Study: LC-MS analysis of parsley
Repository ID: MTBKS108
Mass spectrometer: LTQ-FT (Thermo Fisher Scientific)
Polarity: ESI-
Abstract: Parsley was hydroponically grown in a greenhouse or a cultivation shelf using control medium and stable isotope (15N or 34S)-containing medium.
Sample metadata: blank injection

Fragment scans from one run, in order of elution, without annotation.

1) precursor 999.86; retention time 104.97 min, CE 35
[477.72,3],
[645.71,6],
[670.49,7],
[710.91,4],
[757.51,19],
[784.74,6],
[785.56,6],
[846.79,11],
[897.63,11],
[935.83,22],
[940.91,9],
[955.30,7],
[957.06,13],
[981.96,33],
[982.84,10],
[985.02,7],
[996.40,3],
[999.74,100]

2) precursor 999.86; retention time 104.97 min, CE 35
[289.95,16],
[435.33,19],
[605.28,8],
[625.59,10],
[645.71,18],
[662.60,16],
[669.41,23],
[715.09,20],
[746.61,10],
[782.75,30],
[826.70,14],
[857.42,14],
[861.95,12],
[866.24,24],
[913.04,28],
[939.16,8],
[956.67,29],
[980.57,14],
[982.47,100],
[983.08,33],
[994.69,20]

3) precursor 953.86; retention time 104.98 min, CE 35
[699.69,86],
[937.28,8],
[937.97,100]

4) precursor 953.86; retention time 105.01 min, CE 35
[699.57,95],
[937.84,100]

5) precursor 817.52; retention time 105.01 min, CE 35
[537.32,100],
[538.46,8],
[561.33,48],
[562.39,6],
[579.44,4],
[773.61,4],
[799.63,4]

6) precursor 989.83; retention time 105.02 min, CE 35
[405.47,30],
[497.90,30],
[635.78,56],
[691.63,74],
[709.78,17],
[715.83,50],
[721.59,83],
[803.53,100],
[819.67,23],
[845.26,30],
[863.34,19],
[875.36,47],
[903.34,23],
[944.25,17],
[950.85,39],
[953.04,67],
[972.02,26],
[989.71,23]

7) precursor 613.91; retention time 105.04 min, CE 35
[255.37,46],
[396.31,100],
[513.42,68],
[552.37,35],
[569.39,83]

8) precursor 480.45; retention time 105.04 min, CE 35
[338.36,69],
[344.29,45],
[419.70,80],
[434.43,100],
[444.48,61],
[463.30,28],
[464.24,73]

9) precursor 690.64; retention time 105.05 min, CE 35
[419.94,15],
[642.79,34],
[644.45,100],
[646.83,46],
[675.59,51],
[686.39,10]

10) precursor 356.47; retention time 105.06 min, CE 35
[266.92,24],
[310.41,100],
[313.37,59],
[321.05,64],
[338.42,41],
[339.22,70],
[341.02,59]

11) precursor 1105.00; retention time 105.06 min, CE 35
[721.32,74],
[727.45,20],
[728.51,23],
[735.38,20],
[769.89,20],
[774.64,22],
[851.42,44],
[889.87,22],
[890.91,44],
[987.34,35],
[988.97,45],
[1000.73,31],
[1015.77,40],
[1029.63,22],
[1042.11,100],
[1044.90,27],
[1048.39,29],
[1058.66,87],
[1060.57,48],
[1086.32,81],
[1087.06,44],
[1105.35,16]

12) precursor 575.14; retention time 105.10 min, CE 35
[501.21,16],
[519.19,5],
[530.99,100]

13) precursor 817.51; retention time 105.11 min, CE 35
[279.47,4],
[344.70,4],
[475.02,6],
[493.54,9],
[509.05,7],
[537.48,30],
[561.29,21],
[630.46,4],
[668.56,8],
[671.97,14],
[675.39,7],
[689.10,5],
[691.57,7],
[700.41,6],
[711.56,5],
[725.58,11],
[727.23,43],
[743.06,45],
[749.89,12],
[752.14,8],
[755.48,88],
[758.43,6],
[761.46,5],
[765.41,5],
[771.32,68],
[772.32,21],
[773.46,100],
[788.64,7],
[789.44,5],
[790.62,10],
[791.61,10],
[792.32,4],
[794.47,50],
[799.13,9],
[807.83,7],
[817.62,15]

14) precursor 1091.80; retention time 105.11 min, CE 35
[429.49,10],
[563.37,16],
[587.24,10],
[676.99,11],
[714.72,10],
[725.34,17],
[751.60,7],
[753.79,20],
[759.92,24],
[761.57,10],
[806.80,9],
[837.39,34],
[838.88,28],
[860.89,20],
[862.89,18],
[926.65,33],
[936.49,17],
[945.10,15],
[945.84,16],
[947.09,17],
[982.61,14],
[1001.80,90],
[1002.59,16],
[1006.59,26],
[1011.40,8],
[1017.10,16],
[1019.11,35],
[1030.92,11],
[1032.20,15],
[1045.09,49],
[1045.74,100],
[1046.69,22],
[1047.84,26],
[1054.07,10],
[1068.33,10],
[1072.44,27]

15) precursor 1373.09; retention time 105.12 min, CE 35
[558.26,34],
[603.17,17],
[712.64,48],
[778.57,27],
[825.46,21],
[830.30,19],
[932.16,15],
[950.81,17],
[1007.71,90],
[1012.49,24],
[1043.89,19],
[1057.88,15],
[1078.63,37],
[1088.01,32],
[1099.16,30],
[1116.23,36],
[1119.04,16],
[1131.11,45],
[1136.94,21],
[1208.22,31],
[1224.03,20],
[1226.52,70],
[1267.73,26],
[1282.45,100],
[1284.74,34],
[1287.14,18],
[1290.38,29],
[1298.37,84],
[1304.00,29],
[1343.88,15],
[1354.78,29],
[1356.98,17],
[1373.44,63]

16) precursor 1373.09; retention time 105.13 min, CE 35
[589.36,16],
[623.46,3],
[697.73,4],
[707.11,5],
[753.38,10],
[778.04,5],
[843.43,8],
[981.21,7],
[989.23,13],
[1043.01,4],
[1072.52,6],
[1081.86,10],
[1117.81,10],
[1123.49,6],
[1209.66,6],
[1211.43,9],
[1225.23,4],
[1227.46,100],
[1267.95,6],
[1281.63,7],
[1283.24,40],
[1283.91,6],
[1297.70,11],
[1299.47,26],
[1300.23,4],
[1305.64,6],
[1327.22,14],
[1328.09,8],
[1337.84,15],
[1346.03,6],
[1358.92,5]

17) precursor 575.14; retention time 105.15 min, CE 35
[429.38,8],
[457.28,3],
[500.39,3],
[501.15,17],
[519.20,5],
[530.99,100]

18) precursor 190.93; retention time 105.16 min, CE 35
[146.84,100]

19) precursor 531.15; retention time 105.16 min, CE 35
[457.16,35],
[475.23,13],
[487.10,8],
[501.03,100],
[518.98,33]

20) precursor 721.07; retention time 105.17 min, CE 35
[336.82,3],
[531.12,7],
[574.48,10],
[575.12,49],
[603.06,11],
[646.00,10],
[647.08,99],
[676.14,27],
[676.99,100]

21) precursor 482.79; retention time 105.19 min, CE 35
[191.03,5],
[336.88,100],
[408.81,4],
[438.69,14]

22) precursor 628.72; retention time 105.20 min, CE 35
[336.07,4],
[336.79,31],
[482.02,33],
[482.67,100]

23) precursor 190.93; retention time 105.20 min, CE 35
[146.85,100]

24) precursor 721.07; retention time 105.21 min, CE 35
[336.91,3],
[531.12,6],
[574.99,62],
[603.19,7],
[630.63,4],
[645.90,11],
[647.00,96],
[676.10,31],
[676.96,100]

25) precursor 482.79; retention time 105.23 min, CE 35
[190.95,5],
[292.90,4],
[336.15,14],
[336.87,100],
[408.76,6],
[438.66,19]

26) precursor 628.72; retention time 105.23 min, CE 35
[336.39,9],
[337.03,23],
[481.91,18],
[482.64,100]

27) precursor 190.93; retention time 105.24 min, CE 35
[146.86,100]

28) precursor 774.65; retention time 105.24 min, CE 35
[481.76,12],
[482.64,17],
[628.60,100],
[651.92,11],
[666.55,10],
[669.69,11],
[676.58,10],
[677.37,9],
[685.98,10],
[702.43,22],
[710.73,16],
[712.33,11],
[715.26,14],
[716.02,12],
[717.46,8],
[718.25,13],
[719.19,10],
[725.31,16],
[727.68,13],
[728.56,14],
[729.76,27],
[730.45,40],
[731.49,27],
[732.47,9],
[740.32,7],
[742.32,8],
[744.08,36],
[747.00,53],
[748.00,15],
[748.76,8],
[751.71,16],
[756.35,74],
[757.20,10],
[760.41,22],
[761.03,14],
[774.48,17]

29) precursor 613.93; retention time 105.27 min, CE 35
[507.88,21],
[523.59,100],
[539.81,20],
[556.17,15],
[568.85,44],
[569.68,52],
[571.36,62],
[582.38,23],
[583.02,14],
[586.49,17],
[587.47,68],
[595.34,17],
[601.82,38]

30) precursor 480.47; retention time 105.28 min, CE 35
[249.10,13],
[260.99,4],
[333.98,5],
[334.85,21],
[336.99,6],
[343.86,14],
[373.97,13],
[409.97,7],
[418.59,23],
[426.96,38],
[434.76,17],
[436.03,66],
[436.82,100],
[438.87,30],
[453.53,23],
[457.90,9],
[462.88,49],
[480.23,16]

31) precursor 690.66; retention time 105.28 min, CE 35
[336.10,21],
[545.00,19],
[561.74,49],
[619.56,100],
[646.65,26],
[647.62,29],
[659.51,61],
[667.93,12],
[672.89,54],
[681.12,80]

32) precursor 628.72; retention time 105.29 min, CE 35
[336.93,30],
[482.52,100],
[549.31,4],
[556.56,4],
[558.82,3],
[569.01,3],
[582.54,8],
[584.65,10],
[585.61,9],
[586.37,6],
[592.97,4],
[599.89,5],
[601.85,4],
[614.97,3]

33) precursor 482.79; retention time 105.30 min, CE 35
[191.08,8],
[336.88,100],
[341.03,7],
[408.89,7],
[409.98,6],
[438.83,9],
[440.81,3],
[446.55,7],
[452.96,4],
[455.82,7],
[461.61,4],
[464.92,5],
[469.83,7]

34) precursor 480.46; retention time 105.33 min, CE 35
[332.10,6],
[339.50,9],
[368.12,22],
[388.26,6],
[392.76,6],
[395.00,5],
[398.96,7],
[407.54,7],
[408.91,13],
[410.89,5],
[417.84,7],
[419.11,8],
[421.52,9],
[422.18,7],
[424.51,8],
[425.25,5],
[435.91,100],
[436.88,33],
[438.08,5],
[439.06,8],
[439.78,7],
[444.17,42],
[445.03,17],
[447.79,10],
[450.89,7],
[452.85,52],
[453.62,58],
[454.64,6],
[456.42,9],
[458.19,49],
[461.77,65],
[462.80,64],
[465.76,61],
[466.63,23],
[470.46,14],
[475.95,8]

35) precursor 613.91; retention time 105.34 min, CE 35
[385.44,7],
[427.73,13],
[497.83,5],
[499.87,15],
[503.32,6],
[533.53,11],
[541.75,18],
[542.74,28],
[543.82,8],
[551.61,7],
[555.74,9],
[556.69,30],
[561.28,10],
[564.87,7],
[569.40,46],
[570.58,92],
[572.60,6],
[576.79,10],
[577.90,17],
[578.76,18],
[582.57,42],
[586.60,23],
[587.90,38],
[591.02,24],
[592.25,22],
[593.08,8],
[593.69,36],
[594.71,19],
[595.68,100],
[598.80,13],
[599.74,58],
[600.82,25],
[601.54,5],
[602.63,7],
[604.91,57],
[605.55,45]

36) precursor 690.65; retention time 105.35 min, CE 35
[354.92,18],
[432.26,9],
[507.47,17],
[544.49,6],
[546.38,7],
[576.64,7],
[587.95,13],
[615.47,12],
[616.59,56],
[617.59,19],
[619.78,6],
[623.85,48],
[625.75,9],
[627.99,11],
[628.82,10],
[631.06,14],
[636.62,10],
[639.28,6],
[643.50,20],
[645.46,36],
[646.87,28],
[647.73,13],
[648.91,22],
[652.49,55],
[653.99,22],
[654.61,24],
[660.32,31],
[661.12,28],
[663.71,18],
[666.51,16],
[668.57,59],
[669.25,7],
[672.18,66],
[672.93,11],
[676.77,100],
[679.74,10]

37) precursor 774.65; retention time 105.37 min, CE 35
[336.62,8],
[481.67,4],
[482.74,41],
[554.59,4],
[627.97,8],
[628.59,100],
[668.54,4],
[682.98,7],
[684.64,4],
[701.69,7],
[712.04,4],
[716.67,3],
[720.67,8],
[727.83,4],
[728.84,9],
[730.04,18],
[731.47,8],
[743.66,4],
[745.13,6],
[747.65,10],
[756.32,8],
[756.93,3],
[760.57,9]

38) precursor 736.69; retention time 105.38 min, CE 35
[468.15,13],
[498.61,12],
[590.72,19],
[593.57,12],
[617.08,25],
[618.85,22],
[624.60,12],
[638.58,14],
[646.27,15],
[647.65,61],
[650.72,12],
[662.67,40],
[663.68,14],
[664.36,12],
[665.62,39],
[669.60,11],
[675.10,17],
[675.84,16],
[679.97,17],
[686.61,23],
[689.78,32],
[690.49,58],
[692.03,100],
[692.85,88],
[693.95,15],
[695.77,33],
[701.44,37],
[707.34,17],
[709.20,62],
[709.88,19],
[712.75,29],
[713.87,29],
[714.98,40],
[717.62,23],
[718.60,71],
[723.98,19]

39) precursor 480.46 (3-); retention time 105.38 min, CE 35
[333.86,7],
[364.79,5],
[373.86,6],
[390.86,12],
[391.84,10],
[392.88,4],
[406.91,6],
[408.93,6],
[409.84,17],
[418.35,9],
[422.96,10],
[431.56,6],
[433.83,16],
[435.08,21],
[435.86,60],
[436.77,100],
[437.82,13],
[438.94,6],
[439.71,12],
[441.07,3],
[449.74,10],
[450.71,14],
[452.65,22],
[453.37,11],
[454.07,11],
[454.80,3],
[456.96,5],
[457.96,6],
[461.90,31],
[462.86,16],
[470.79,9],
[480.71,4],
[497.75,8]

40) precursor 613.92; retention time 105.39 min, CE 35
[284.34,9],
[478.57,9],
[497.42,19],
[501.84,8],
[507.82,11],
[508.80,14],
[523.59,26],
[539.76,18],
[542.74,30],
[545.80,10],
[554.35,9],
[555.72,11],
[557.21,9],
[561.90,14],
[568.43,21],
[569.46,100],
[570.15,49],
[570.91,48],
[572.29,16],
[573.11,13],
[578.01,30],
[585.73,9],
[586.52,43],
[587.70,25],
[590.27,9],
[590.97,20],
[591.92,66],
[595.32,10],
[595.95,47],
[596.86,15],
[598.17,13],
[600.09,26],
[604.49,11],
[605.27,11],
[609.73,8],
[613.52,9]
